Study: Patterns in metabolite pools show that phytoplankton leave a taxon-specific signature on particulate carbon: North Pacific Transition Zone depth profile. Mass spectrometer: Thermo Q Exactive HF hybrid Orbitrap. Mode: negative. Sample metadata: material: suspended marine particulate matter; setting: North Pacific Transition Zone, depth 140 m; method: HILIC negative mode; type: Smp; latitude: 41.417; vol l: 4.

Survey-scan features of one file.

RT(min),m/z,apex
10.13,128.900,1.9e5
10.13,216.856,1.1e5
10.13,170.996,9.9e4
10.13,60.975,4.9e4
10.13,171.138,3.9e4
10.14,96.986,4.9e4
10.17,98.024,5.3e4
10.17,125.035,4.7e4
10.17,103.998,4.2e4
10.19,168.916,4.1e5
10.19,96.921,6.1e4
10.19,214.903,4.1e4
10.20,212.862,1.9e5
10.20,61.036,5.1e4
10.20,135.006,3.1e4
10.22,60.967,4.0e5
10.22,145.051,2.5e5
10.22,131.035,1.8e5
10.22,130.040,1.7e5
10.22,120.056,1.5e5
10.22,92.024,1.4e5
10.22,159.067,9.9e4
10.22,121.051,9.2e4
10.22,107.024,9.1e4
10.22,90.009,8.2e4
10.22,68.013,7.9e4
10.22,122.035,7.9e4
10.22,163.062,7.8e4
10.22,173.046,6.4e4
10.22,144.056,6.2e4
10.22,105.045,6.0e4
10.22,82.040,5.2e4
10.22,191.877,4.6e4
10.22,155.001,4.4e4
10.22,82.029,4.2e4
10.22,189.078,4.0e4
10.22,157.015,3.7e4
10.22,216.089,3.3e4
10.22,173.911,2.9e4
10.23,107.035,4.3e5
10.23,132.056,3.5e5
10.23,61.017,3.1e5
10.23,214.859,1.9e5
10.23,157.051,1.6e5
10.23,134.035,1.4e5
10.23,133.051,1.4e5
10.23,148.051,1.3e5
10.23,118.040,1.0e5
10.23,93.008,9.2e4
10.23,110.035,6.7e4
10.23,95.024,6.4e4
10.23,187.097,6.2e4
10.23,212.906,4.8e4
10.23,173.828,4.1e4
10.23,162.067,4.1e4
10.23,95.985,3.3e4
10.25,60.967,1.7e5
10.25,61.027,6.5e4
10.25,276.860,4.1e4
10.27,60.870,1.6e5
10.27,143.034,3.4e4
10.28,230.873,5.8e4
10.28,170.881,4.7e4
10.28,286.038,3.2e4
10.28,128.932,2.9e4
10.30,196.801,2.9e5
10.30,192.806,1.9e5
10.30,190.877,1.8e5
10.30,250.050,7.8e4
10.30,117.018,4.3e4
10.31,115.920,1.1e5
10.31,339.981,9.9e4
10.31,343.975,5.7e4
10.33,60.983,2.1e5
10.33,92.024,1.6e5
10.33,137.035,3.6e4
10.33,218.853,2.6e4
10.34,186.078,6.0e4
10.34,96.918,3.9e4
10.34,168.884,3.0e4
10.34,248.868,2.1e4
10.36,341.978,9.3e4
10.36,156.912,6.4e4
10.36,139.921,4.9e4
10.37,98.973,3.3e5
10.37,96.921,7.0e4
10.37,306.001,6.8e4
10.37,96.986,4.7e4
10.39,215.860,5.7e4
10.39,302.035,2.2e4
10.40,99.969,1.7e5
10.40,116.906,9.5e4
10.40,108.901,3.3e4
10.40,129.055,3.1e4
10.40,113.023,1.9e4
10.42,217.048,1.5e5
10.42,120.900,4.1e4
10.42,61.027,3.8e4
10.42,198.060,3.0e4
10.42,103.998,2.9e4
